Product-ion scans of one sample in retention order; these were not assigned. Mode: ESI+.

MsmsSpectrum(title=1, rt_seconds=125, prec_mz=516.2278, ions={102.054: 3, 110.071: 3, 127.086: 5, 129.101: 2, 132.100: 6, 136.075: 3, 148.060: 2, 155.081: 19, 187.108: 8, 205.082: 6, 225.124: 3, 244.127: 3, 259.111: 6, 261.123: 26, 302.135: 100, 303.138: 12})

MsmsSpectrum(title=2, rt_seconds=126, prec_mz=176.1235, ions={101.002: 64, 104.049: 29, 107.054: 100, 115.053: 40, 118.064: 43, 128.063: 54, 129.069: 33, 130.063: 65, 132.043: 58, 142.063: 36, 143.073: 45, 144.076: 36, 154.064: 47, 155.057: 26, 156.079: 44, 159.093: 38, 170.060: 30, 172.071: 27})

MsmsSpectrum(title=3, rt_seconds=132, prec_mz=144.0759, ions={97.030: 5, 98.047: 5, 100.111: 8, 103.050: 9, 111.063: 5, 113.045: 6, 115.053: 100, 116.049: 20, 116.061: 33, 117.056: 59, 117.068: 36, 118.064: 17, 119.069: 5, 127.054: 12, 127.932: 5, 128.049: 18, 129.053: 8, 142.066: 13})

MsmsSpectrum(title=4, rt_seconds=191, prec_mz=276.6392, ions={95.058: 4, 110.070: 100, 111.073: 4, 115.053: 4, 120.079: 13, 128.070: 5, 139.085: 5, 167.082: 6, 183.149: 4, 191.085: 17, 192.093: 35, 202.078: 13, 203.085: 10, 204.093: 5, 205.100: 5, 206.152: 6, 220.088: 30, 227.115: 4})

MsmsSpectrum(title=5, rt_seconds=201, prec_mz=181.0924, ions={97.063: 6, 97.967: 15, 98.060: 11, 101.001: 8, 107.057: 7, 109.073: 8, 112.111: 38, 113.036: 8, 114.091: 9, 117.068: 6, 122.083: 14, 125.070: 100, 126.075: 10, 135.090: 18, 136.097: 9, 140.106: 6, 153.102: 17, 168.067: 6})

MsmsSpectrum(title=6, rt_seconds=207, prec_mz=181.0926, ions={95.084: 5, 97.967: 11, 98.058: 11, 107.059: 6, 112.112: 11, 113.034: 9, 114.091: 7, 115.053: 10, 121.076: 10, 122.083: 13, 125.070: 100, 126.073: 12, 128.058: 8, 135.091: 19, 136.097: 6, 140.050: 7, 153.102: 10, 168.069: 12})

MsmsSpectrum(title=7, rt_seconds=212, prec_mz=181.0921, ions={97.967: 5, 98.059: 11, 112.111: 30, 113.033: 15, 114.090: 20, 115.053: 8, 121.075: 10, 122.083: 5, 125.071: 100, 126.073: 5, 128.058: 6, 135.091: 32, 137.105: 5, 140.049: 6, 140.106: 5, 153.100: 9, 168.067: 13, 169.072: 4})

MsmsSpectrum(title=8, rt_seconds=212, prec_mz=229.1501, ions={97.075: 2, 98.058: 5, 116.069: 2, 125.070: 64, 126.074: 4, 129.102: 4, 153.102: 11, 181.097: 100, 182.100: 10})

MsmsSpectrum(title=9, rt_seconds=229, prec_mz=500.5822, ions={129.102: 8, 155.081: 12, 187.107: 15, 203.103: 8, 213.123: 100, 214.126: 12, 217.116: 9, 229.152: 9, 230.114: 40, 231.098: 62, 232.102: 8, 244.128: 19, 268.164: 11, 302.134: 23, 497.236: 10, 497.269: 27, 498.257: 39, 500.585: 18})

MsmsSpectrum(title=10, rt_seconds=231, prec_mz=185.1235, ions={97.968: 19, 99.054: 21, 100.929: 10, 101.052: 6, 106.063: 6, 115.052: 10, 116.048: 50, 117.931: 6, 118.063: 11, 118.941: 8, 125.070: 8, 128.064: 8, 128.936: 20, 130.063: 8, 144.044: 100, 160.078: 6, 172.065: 6, 180.055: 6})

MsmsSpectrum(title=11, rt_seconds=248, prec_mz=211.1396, ions={98.059: 80, 99.062: 4, 110.059: 4, 112.026: 8, 113.070: 5, 114.090: 32, 126.078: 6, 127.086: 7, 137.070: 8, 138.127: 49, 139.130: 4, 153.065: 18, 154.073: 100, 155.078: 9, 155.154: 24, 166.122: 4, 183.149: 35, 184.153: 4})

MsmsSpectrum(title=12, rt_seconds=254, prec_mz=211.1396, ions={98.059: 79, 110.059: 5, 112.025: 7, 114.090: 36, 126.078: 7, 126.126: 4, 127.085: 5, 137.070: 7, 138.127: 55, 139.130: 6, 153.065: 20, 154.073: 100, 155.078: 10, 155.154: 23, 166.122: 4, 183.149: 36, 184.151: 4, 194.117: 5})

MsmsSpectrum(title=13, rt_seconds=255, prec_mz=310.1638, ions={101.106: 5, 104.051: 82, 105.055: 4, 106.048: 4, 116.070: 3, 120.080: 15, 129.101: 21, 130.086: 13, 147.112: 31, 217.133: 25, 218.137: 4, 226.155: 13, 244.165: 100, 245.128: 10, 245.149: 9, 245.168: 12, 286.165: 5, 308.103: 4})

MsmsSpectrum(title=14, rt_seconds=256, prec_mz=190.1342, ions={97.967: 12, 103.053: 17, 105.070: 15, 120.080: 56, 134.095: 7, 135.045: 8, 135.093: 8, 143.074: 7, 144.043: 8, 146.059: 27, 148.076: 10, 149.107: 9, 150.091: 21, 152.067: 9, 163.087: 65, 164.107: 100, 165.110: 20, 176.107: 11})

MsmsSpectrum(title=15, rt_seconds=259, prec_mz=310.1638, ions={101.106: 4, 104.052: 83, 105.054: 4, 106.048: 4, 112.111: 3, 120.080: 11, 129.101: 15, 130.086: 12, 147.112: 26, 201.123: 7, 217.133: 22, 218.137: 3, 226.155: 11, 244.165: 100, 245.129: 11, 245.150: 8, 245.168: 12, 286.166: 5})

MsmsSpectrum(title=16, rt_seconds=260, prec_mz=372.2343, ions={112.086: 2, 115.086: 2, 126.102: 4, 159.092: 6, 188.071: 8, 205.097: 4, 230.165: 4, 239.186: 2, 253.166: 2, 256.212: 2, 279.198: 35, 279.699: 10, 280.201: 2, 284.208: 2, 301.235: 2, 342.714: 2, 363.725: 2, 372.238: 100})

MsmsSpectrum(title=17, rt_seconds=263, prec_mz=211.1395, ions={96.080: 5, 98.059: 100, 99.062: 6, 110.059: 8, 112.026: 3, 114.090: 69, 115.094: 5, 127.086: 10, 138.127: 52, 139.130: 5, 153.065: 8, 154.073: 37, 155.154: 9, 166.123: 6, 167.154: 3, 183.149: 23, 194.117: 6, 195.092: 4})

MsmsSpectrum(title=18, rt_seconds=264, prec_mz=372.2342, ions={112.086: 2, 115.085: 1, 126.102: 4, 159.092: 6, 188.070: 7, 205.097: 3, 223.157: 2, 225.171: 2, 239.150: 1, 242.198: 1, 256.195: 1, 270.193: 2, 279.198: 32, 279.699: 8, 280.201: 1, 342.714: 2, 363.724: 1, 372.237: 100})

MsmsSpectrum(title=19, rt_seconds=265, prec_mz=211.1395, ions={96.079: 3, 98.059: 100, 99.062: 5, 110.059: 7, 114.090: 59, 115.093: 3, 125.070: 4, 127.086: 8, 138.127: 50, 139.130: 6, 153.065: 7, 154.073: 33, 155.076: 3, 155.154: 9, 166.122: 3, 167.154: 3, 183.149: 25, 194.117: 4})

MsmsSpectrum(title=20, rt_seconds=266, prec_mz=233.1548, ions={98.023: 5, 101.069: 5, 112.085: 7, 115.086: 5, 126.102: 7, 127.085: 12, 129.102: 8, 132.080: 9, 132.102: 7, 138.090: 6, 155.117: 20, 158.084: 10, 159.091: 27, 183.113: 100, 184.114: 7, 187.089: 6, 220.145: 13, 231.170: 9})

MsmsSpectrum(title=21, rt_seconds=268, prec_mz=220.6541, ions={98.047: 34, 103.054: 29, 104.052: 56, 107.047: 36, 119.048: 47, 120.079: 56, 130.065: 61, 130.085: 35, 132.100: 30, 134.044: 31, 134.956: 78, 141.068: 32, 145.084: 31, 146.022: 86, 160.074: 34, 175.086: 30, 191.086: 75, 192.090: 100})

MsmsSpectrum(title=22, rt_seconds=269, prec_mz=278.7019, ions={103.053: 8, 104.052: 8, 107.048: 11, 110.070: 15, 120.080: 45, 129.100: 8, 131.048: 28, 136.075: 25, 192.093: 39, 201.066: 17, 203.085: 11, 205.101: 17, 211.145: 8, 220.088: 100, 221.091: 18, 234.123: 8, 235.112: 11, 277.154: 7})

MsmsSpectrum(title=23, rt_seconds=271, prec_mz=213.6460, ions={98.059: 32, 99.062: 3, 110.058: 5, 114.090: 20, 120.079: 2, 127.086: 2, 138.127: 16, 139.130: 3, 154.073: 10, 155.153: 5, 166.123: 2, 167.155: 3, 168.103: 2, 169.076: 2, 183.149: 19, 184.154: 2, 194.115: 3, 211.144: 100})

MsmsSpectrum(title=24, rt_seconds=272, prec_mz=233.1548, ions={112.086: 17, 118.087: 21, 120.080: 69, 125.069: 22, 129.102: 30, 130.065: 19, 132.081: 15, 132.101: 79, 136.073: 15, 138.053: 16, 146.061: 18, 159.088: 14, 181.097: 22, 185.165: 23, 186.090: 15, 187.086: 48, 220.088: 18, 231.172: 100})

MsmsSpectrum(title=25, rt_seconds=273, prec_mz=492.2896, ions={116.069: 29, 136.075: 51, 183.149: 58, 199.180: 48, 211.144: 94, 227.175: 54, 233.129: 39, 244.130: 26, 261.123: 42, 279.134: 46, 356.218: 30, 374.208: 35, 376.186: 32, 379.246: 64, 379.747: 28, 489.270: 100, 490.272: 41, 492.292: 36})

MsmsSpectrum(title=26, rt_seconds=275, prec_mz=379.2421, ions={112.086: 2, 126.102: 4, 159.092: 6, 188.070: 7, 205.097: 3, 230.165: 4, 239.187: 2, 253.166: 2, 256.213: 2, 263.203: 1, 284.208: 2, 286.206: 31, 286.707: 9, 287.208: 2, 301.235: 1, 349.721: 2, 370.733: 2, 379.245: 100})

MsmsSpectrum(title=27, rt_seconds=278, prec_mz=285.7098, ions={95.059: 3, 110.070: 100, 111.073: 4, 116.070: 55, 117.073: 3, 120.080: 3, 126.102: 2, 138.066: 3, 178.134: 12, 183.150: 4, 188.071: 2, 223.155: 36, 224.159: 4, 251.150: 22, 252.154: 5, 285.713: 6})

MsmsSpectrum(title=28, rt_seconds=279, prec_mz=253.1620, ions={112.086: 35, 115.086: 29, 118.064: 11, 126.102: 41, 130.064: 89, 132.080: 21, 144.080: 11, 146.060: 32, 159.092: 66, 170.060: 35, 188.071: 100, 188.151: 42, 189.074: 12, 205.097: 12, 221.160: 29, 237.831: 67, 238.165: 28, 239.187: 13})

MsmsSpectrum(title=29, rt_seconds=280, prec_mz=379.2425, ions={112.086: 2, 126.102: 3, 159.092: 5, 188.071: 6, 205.097: 3, 230.165: 3, 239.186: 1, 253.166: 1, 256.213: 2, 263.203: 1, 284.208: 1, 286.206: 28, 286.707: 8, 287.209: 1, 301.235: 1, 349.722: 2, 370.732: 1, 379.246: 100})

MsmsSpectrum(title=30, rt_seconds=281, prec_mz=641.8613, ions={133.060: 3, 199.144: 2, 227.139: 12, 298.176: 7, 379.246: 5, 413.239: 6, 567.326: 3, 602.844: 2, 611.356: 16, 611.858: 10, 612.359: 3, 624.838: 5, 625.340: 3, 633.352: 100, 633.853: 63, 634.354: 22, 634.855: 6, 641.865: 28})

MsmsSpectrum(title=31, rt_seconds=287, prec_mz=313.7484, ions={114.090: 100, 115.094: 9, 120.080: 13, 142.086: 100, 143.089: 8, 150.129: 5, 171.149: 15, 185.164: 21, 188.176: 21, 196.134: 8, 202.191: 5, 213.159: 42, 214.164: 5, 220.167: 8, 227.175: 7, 301.261: 8, 305.238: 3, 313.752: 11})

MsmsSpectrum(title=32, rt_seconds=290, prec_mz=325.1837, ions={98.059: 26, 103.053: 8, 114.091: 100, 115.094: 8, 120.080: 98, 121.083: 12, 131.129: 8, 142.086: 27, 154.073: 37, 171.149: 36, 185.164: 8, 199.144: 9, 200.139: 7, 213.168: 8, 217.133: 9, 230.197: 13, 245.129: 91, 246.131: 17})

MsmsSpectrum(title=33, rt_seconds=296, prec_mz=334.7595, ions={100.074: 5, 114.090: 100, 115.094: 6, 131.128: 6, 142.086: 83, 143.089: 6, 185.165: 42, 186.168: 5, 188.176: 3, 196.134: 2, 213.161: 52, 214.164: 6, 227.176: 2, 230.198: 17, 231.200: 2, 326.245: 46, 327.248: 8, 334.763: 17})

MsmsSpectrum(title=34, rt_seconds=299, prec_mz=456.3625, ions={98.059: 16, 116.070: 4, 120.080: 3, 126.054: 17, 141.138: 4, 166.085: 3, 167.118: 3, 169.134: 62, 170.136: 5, 195.114: 5, 197.128: 64, 198.132: 6, 225.159: 3, 229.155: 4, 263.139: 91, 264.143: 12, 360.192: 100, 361.195: 21})

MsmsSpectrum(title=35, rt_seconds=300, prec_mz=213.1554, ions={98.058: 100, 113.113: 13, 114.091: 22, 120.043: 25, 121.075: 13, 123.089: 12, 130.064: 22, 138.127: 43, 153.064: 11, 154.072: 53, 163.123: 17, 165.140: 12, 167.126: 12, 168.081: 17, 183.149: 17, 185.070: 11, 195.090: 13, 211.145: 79})

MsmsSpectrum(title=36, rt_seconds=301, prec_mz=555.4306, ions={98.059: 2, 126.055: 4, 141.102: 2, 155.117: 4, 183.113: 3, 195.112: 3, 200.139: 23, 215.139: 5, 228.134: 7, 229.155: 60, 230.158: 8, 325.187: 3, 326.207: 100, 327.210: 18, 328.215: 2})

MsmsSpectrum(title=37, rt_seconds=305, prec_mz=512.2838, ions={116.070: 8, 120.079: 8, 129.101: 5, 138.127: 5, 147.111: 4, 155.080: 4, 159.113: 26, 187.107: 24, 207.112: 5, 211.143: 6, 213.123: 4, 215.139: 100, 216.142: 9, 229.154: 27, 244.129: 4, 300.191: 4, 326.207: 6, 328.225: 5})

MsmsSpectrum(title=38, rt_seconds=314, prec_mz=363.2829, ions={114.090: 66, 115.093: 7, 116.069: 17, 120.080: 10, 142.085: 100, 143.089: 7, 171.149: 6, 185.165: 33, 188.175: 36, 213.159: 79, 227.176: 8, 230.046: 8, 287.244: 8, 316.166: 37, 317.169: 11, 326.244: 62, 327.247: 12, 363.285: 41})

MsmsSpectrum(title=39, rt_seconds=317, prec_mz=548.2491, ions={116.069: 2, 126.054: 2, 155.081: 2, 155.117: 2, 195.113: 2, 200.139: 17, 228.135: 6, 229.155: 44, 247.111: 3, 325.189: 3, 326.208: 100})

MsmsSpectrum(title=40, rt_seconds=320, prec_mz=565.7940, ions={116.070: 26, 120.079: 20, 136.075: 14, 212.138: 13, 229.154: 49, 230.113: 11, 230.157: 11, 240.134: 19, 245.131: 12, 261.123: 15, 262.138: 11, 326.208: 78, 327.209: 16, 337.223: 11, 359.193: 48, 360.194: 15, 562.285: 11, 565.799: 100})

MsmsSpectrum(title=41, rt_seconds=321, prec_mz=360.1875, ions={96.080: 24, 112.087: 22, 114.091: 26, 116.070: 46, 120.080: 38, 125.105: 20, 141.102: 43, 152.080: 29, 153.101: 76, 180.077: 22, 187.087: 28, 195.123: 19, 197.103: 32, 223.119: 24, 229.154: 40, 240.145: 53, 316.165: 100, 345.145: 24})

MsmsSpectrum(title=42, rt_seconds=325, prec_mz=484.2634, ions={97.027: 10, 140.034: 10, 149.059: 11, 158.045: 12, 159.044: 34, 176.056: 11, 215.107: 91, 216.110: 14, 217.082: 21, 232.133: 66, 233.117: 28, 250.144: 50, 372.144: 14, 390.155: 20, 407.181: 15, 449.192: 100, 450.195: 28, 467.203: 11})

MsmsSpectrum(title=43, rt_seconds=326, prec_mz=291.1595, ions={116.069: 33, 120.080: 57, 129.101: 25, 130.064: 46, 130.086: 23, 132.045: 41, 147.111: 19, 150.127: 20, 157.097: 21, 158.060: 38, 160.052: 28, 175.085: 23, 183.149: 19, 184.074: 27, 211.142: 100, 219.076: 40, 245.141: 21, 289.154: 31})

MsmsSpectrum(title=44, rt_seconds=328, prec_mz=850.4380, ions={116.070: 47, 183.149: 26, 211.143: 35, 212.103: 25, 215.139: 27, 229.098: 30, 229.134: 26, 229.155: 100, 230.113: 59, 244.127: 50, 257.127: 49, 263.140: 32, 326.168: 27, 326.209: 47, 327.211: 22, 341.182: 26, 360.195: 29, 850.440: 27})

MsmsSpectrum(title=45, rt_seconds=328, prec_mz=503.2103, ions={130.064: 9, 146.060: 2, 148.060: 2, 159.092: 3, 183.092: 11, 184.076: 48, 185.079: 6, 188.071: 6, 199.108: 3, 229.097: 100, 230.101: 12, 257.093: 3, 283.144: 4, 328.166: 3, 356.162: 2, 503.214: 5})

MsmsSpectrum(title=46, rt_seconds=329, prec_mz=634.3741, ions={227.140: 18, 229.154: 12, 244.130: 16, 298.176: 22, 312.192: 20, 326.207: 14, 341.182: 9, 360.192: 35, 361.195: 35, 362.200: 7, 603.871: 17, 604.372: 11, 617.353: 8, 625.865: 100, 626.367: 64, 626.868: 27, 630.366: 7, 634.377: 27})

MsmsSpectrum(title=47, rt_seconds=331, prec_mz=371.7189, ions={114.091: 23, 116.070: 62, 120.080: 27, 134.027: 22, 142.086: 38, 170.060: 35, 178.087: 21, 188.176: 29, 213.123: 28, 213.161: 19, 217.134: 18, 220.167: 20, 222.140: 17, 229.154: 23, 276.709: 19, 326.209: 20, 326.243: 22, 371.723: 100})

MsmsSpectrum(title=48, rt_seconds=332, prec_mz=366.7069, ions={114.090: 11, 116.070: 100, 117.072: 9, 120.079: 13, 134.026: 9, 136.077: 8, 142.086: 17, 163.103: 12, 178.086: 8, 183.113: 9, 213.158: 7, 229.154: 49, 233.139: 7, 240.098: 7, 245.130: 6, 263.115: 10, 267.108: 9, 326.244: 17})

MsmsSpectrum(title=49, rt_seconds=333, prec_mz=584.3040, ions={116.070: 11, 147.077: 10, 211.143: 5, 212.103: 16, 215.139: 9, 217.134: 7, 227.103: 5, 229.155: 62, 230.157: 6, 244.129: 100, 245.131: 13, 331.177: 19, 359.170: 8, 360.192: 19, 361.196: 5, 512.287: 6, 530.297: 8, 584.309: 10})

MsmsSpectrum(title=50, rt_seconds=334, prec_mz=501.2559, ions={116.070: 4, 120.080: 2, 133.061: 4, 136.075: 2, 155.081: 3, 159.092: 2, 183.149: 3, 213.087: 11, 229.097: 5, 229.155: 6, 230.114: 100, 231.117: 8, 233.129: 2, 252.132: 2, 261.125: 3, 337.223: 6, 365.218: 7, 501.260: 3})

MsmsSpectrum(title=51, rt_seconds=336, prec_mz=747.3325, ions={116.070: 7, 120.080: 8, 127.086: 7, 129.101: 9, 147.112: 11, 155.081: 9, 217.134: 8, 226.156: 9, 229.155: 53, 244.165: 100, 245.129: 11, 245.169: 12, 326.205: 10, 357.112: 22, 360.193: 17, 530.296: 12, 531.302: 7, 747.338: 71})

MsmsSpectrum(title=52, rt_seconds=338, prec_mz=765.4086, ions={147.076: 7, 155.081: 6, 183.148: 12, 195.113: 6, 211.144: 12, 229.154: 36, 230.115: 7, 248.124: 17, 308.161: 10, 308.196: 16, 326.206: 10, 360.193: 8, 409.246: 20, 458.260: 7, 530.300: 7, 555.314: 100, 556.315: 32, 557.316: 8})

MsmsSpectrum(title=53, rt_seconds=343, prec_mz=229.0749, ions={96.985: 17, 103.053: 18, 105.032: 15, 111.041: 18, 114.091: 26, 125.070: 29, 128.045: 19, 128.060: 16, 130.066: 25, 143.073: 17, 154.066: 25, 180.066: 18, 182.084: 31, 183.090: 17, 186.034: 24, 214.056: 100, 215.069: 15, 229.078: 58})

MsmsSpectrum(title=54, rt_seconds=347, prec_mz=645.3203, ions={116.071: 5, 155.081: 6, 183.149: 6, 211.144: 6, 217.134: 27, 224.103: 5, 229.155: 100, 230.158: 17, 245.129: 5, 252.098: 6, 270.108: 18, 371.169: 5, 389.183: 23, 390.185: 5, 417.177: 19, 418.181: 5, 473.274: 5, 645.325: 17})

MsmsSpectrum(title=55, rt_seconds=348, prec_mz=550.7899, ions={116.070: 6, 136.075: 8, 183.149: 9, 211.145: 7, 213.087: 6, 217.135: 4, 229.155: 11, 230.114: 100, 231.116: 8, 235.145: 11, 245.127: 4, 263.139: 8, 326.207: 16, 337.225: 10, 360.191: 4, 365.219: 12, 419.727: 6, 439.290: 10})

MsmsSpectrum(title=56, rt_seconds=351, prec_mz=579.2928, ions={116.069: 9, 167.082: 5, 169.098: 4, 183.149: 5, 212.103: 9, 226.155: 10, 229.155: 100, 230.114: 6, 230.159: 15, 254.151: 12, 263.139: 5, 326.208: 79, 327.211: 15, 440.250: 7, 570.784: 17, 571.285: 8, 577.298: 11, 579.297: 15})

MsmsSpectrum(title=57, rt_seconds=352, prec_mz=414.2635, ions={109.075: 2, 116.069: 3, 126.102: 1, 141.102: 1, 149.023: 2, 157.065: 2, 159.091: 8, 188.070: 7, 205.097: 4, 211.107: 3, 229.154: 1, 256.181: 2, 265.185: 4, 268.702: 2, 321.227: 23, 321.727: 8, 322.229: 2, 414.267: 100})

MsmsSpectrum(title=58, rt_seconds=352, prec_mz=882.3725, ions={116.069: 7, 215.140: 4, 217.119: 4, 229.155: 16, 230.112: 6, 232.133: 4, 244.128: 10, 245.079: 6, 245.130: 5, 250.144: 12, 261.123: 4, 326.209: 13, 360.189: 8, 407.181: 8, 415.220: 8, 425.193: 100, 426.195: 17, 427.189: 4})

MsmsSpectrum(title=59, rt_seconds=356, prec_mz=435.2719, ions={116.070: 63, 120.080: 8, 134.025: 10, 134.072: 8, 143.117: 13, 159.091: 7, 171.112: 15, 229.154: 12, 320.239: 21, 320.739: 8, 326.242: 8, 360.191: 7, 376.154: 8, 388.721: 15, 389.220: 9, 413.278: 100, 413.778: 47, 414.280: 17})

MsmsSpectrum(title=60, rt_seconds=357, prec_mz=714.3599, ions={116.069: 7, 147.076: 11, 211.144: 4, 215.138: 5, 229.154: 17, 230.112: 8, 230.158: 5, 244.129: 100, 245.131: 14, 263.139: 4, 326.210: 6, 357.215: 4, 360.191: 7, 361.195: 4, 656.322: 5, 710.364: 3, 711.373: 4, 714.364: 8})

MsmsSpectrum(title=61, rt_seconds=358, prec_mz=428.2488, ions={169.133: 12, 171.113: 12, 197.128: 24, 199.108: 20, 250.144: 17, 263.139: 100, 264.142: 14, 296.197: 27, 297.187: 60, 297.688: 19, 298.177: 55, 345.713: 11, 360.192: 65, 361.195: 13, 395.266: 14, 397.244: 67, 398.248: 15, 425.191: 22})

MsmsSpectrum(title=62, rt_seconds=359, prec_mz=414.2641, ions={116.069: 30, 120.080: 6, 129.069: 7, 132.101: 8, 149.022: 25, 157.064: 42, 158.069: 9, 159.092: 9, 188.071: 6, 215.139: 6, 229.155: 13, 251.146: 10, 269.118: 6, 284.100: 10, 321.227: 21, 392.260: 6, 410.202: 7, 414.266: 100})

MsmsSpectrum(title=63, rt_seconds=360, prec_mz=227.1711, ions={97.967: 32, 100.933: 24, 105.934: 23, 107.050: 24, 125.071: 34, 136.097: 30, 144.039: 24, 153.100: 43, 154.066: 23, 155.061: 25, 155.088: 40, 164.942: 25, 181.076: 54, 181.098: 98, 183.091: 100, 184.096: 34, 192.123: 25, 217.088: 29})

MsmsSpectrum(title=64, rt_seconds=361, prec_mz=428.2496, ions={169.134: 14, 197.128: 24, 199.108: 20, 250.144: 22, 263.139: 100, 264.142: 15, 296.197: 26, 297.187: 75, 297.689: 24, 298.177: 50, 345.714: 14, 360.193: 72, 361.195: 15, 395.265: 14, 397.244: 65, 398.248: 12, 425.193: 30, 428.252: 14})

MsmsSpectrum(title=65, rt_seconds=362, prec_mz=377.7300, ions={112.085: 6, 116.070: 10, 120.079: 8, 169.133: 8, 170.060: 9, 176.128: 18, 183.148: 11, 190.126: 9, 197.103: 6, 197.128: 12, 217.133: 7, 225.172: 7, 229.155: 100, 230.159: 12, 263.139: 9, 265.166: 7, 282.192: 35, 296.196: 10})

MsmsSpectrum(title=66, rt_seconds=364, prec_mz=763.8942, ions={116.070: 5, 147.076: 7, 217.134: 4, 229.154: 5, 230.113: 5, 244.129: 100, 245.131: 14, 246.135: 3, 263.140: 6, 326.208: 13, 337.223: 3, 357.213: 3, 360.190: 7, 365.217: 3, 507.259: 3, 656.325: 11, 657.329: 2, 763.895: 5})

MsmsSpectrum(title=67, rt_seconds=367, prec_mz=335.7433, ions={120.080: 5, 129.101: 35, 130.064: 24, 130.086: 34, 147.112: 75, 148.116: 6, 171.149: 100, 172.153: 9, 185.165: 67, 186.168: 9, 199.144: 34, 200.147: 5, 213.160: 56, 214.163: 6, 242.186: 8, 260.197: 81, 261.200: 10, 312.228: 11})

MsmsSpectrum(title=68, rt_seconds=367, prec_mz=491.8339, ions={116.069: 8, 131.117: 5, 147.112: 6, 171.113: 5, 185.129: 48, 185.164: 5, 213.160: 10, 256.202: 13, 257.161: 6, 258.145: 8, 275.172: 10, 284.197: 16, 312.227: 6, 355.270: 9, 383.266: 9, 388.255: 16, 487.324: 9, 491.837: 100})

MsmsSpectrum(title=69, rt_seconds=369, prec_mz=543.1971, ions={116.070: 19, 120.080: 13, 126.054: 15, 132.102: 6, 133.060: 4, 136.077: 5, 154.049: 12, 172.061: 4, 183.150: 5, 215.138: 6, 229.098: 6, 229.154: 100, 230.158: 9, 244.127: 4, 273.123: 6, 326.207: 8, 374.157: 4, 543.202: 7})

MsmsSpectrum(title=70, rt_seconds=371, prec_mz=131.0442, ions={95.048: 7, 102.046: 17, 103.053: 100, 104.056: 4, 105.044: 34, 106.045: 6, 129.046: 3})

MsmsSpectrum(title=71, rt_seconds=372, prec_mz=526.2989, ions={116.069: 19, 144.080: 19, 158.084: 31, 171.092: 58, 181.097: 26, 199.085: 12, 215.139: 100, 227.154: 90, 228.158: 17, 229.156: 20, 268.145: 13, 284.176: 26, 312.170: 75, 313.176: 16, 395.229: 68, 396.233: 17, 413.218: 34, 526.302: 55})

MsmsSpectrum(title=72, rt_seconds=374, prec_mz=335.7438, ions={114.090: 19, 120.056: 19, 120.080: 38, 129.101: 50, 130.062: 27, 130.087: 30, 131.045: 57, 134.955: 19, 143.015: 38, 147.112: 86, 171.149: 56, 185.164: 100, 187.008: 28, 188.069: 20, 205.017: 38, 213.161: 79, 260.197: 76, 277.079: 28})

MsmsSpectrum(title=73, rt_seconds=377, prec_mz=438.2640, ions={116.070: 6, 134.027: 3, 136.074: 3, 159.093: 4, 183.148: 4, 188.069: 4, 205.097: 3, 206.080: 3, 211.144: 2, 229.154: 7, 288.684: 8, 289.164: 4, 326.207: 4, 345.225: 15, 345.729: 8, 346.230: 2, 357.254: 2, 438.266: 100})

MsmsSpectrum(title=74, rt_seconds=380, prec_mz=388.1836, ions={116.070: 18, 130.064: 28, 136.974: 22, 146.061: 4, 149.023: 6, 154.984: 5, 156.079: 14, 159.092: 6, 183.091: 26, 184.076: 100, 185.082: 8, 188.070: 9, 211.086: 5, 213.093: 6, 214.990: 4, 229.097: 50, 230.101: 10, 230.962: 7})

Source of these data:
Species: Photorhabdus or Xenorhabdus
Instrument: impact
Preparation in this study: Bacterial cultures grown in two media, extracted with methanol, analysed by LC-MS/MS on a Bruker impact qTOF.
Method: Bruker impact qTOF LC-MS/MS
Material: bacterial culture extract
Extract: methanol
Title: PhotoXeno Thai screen
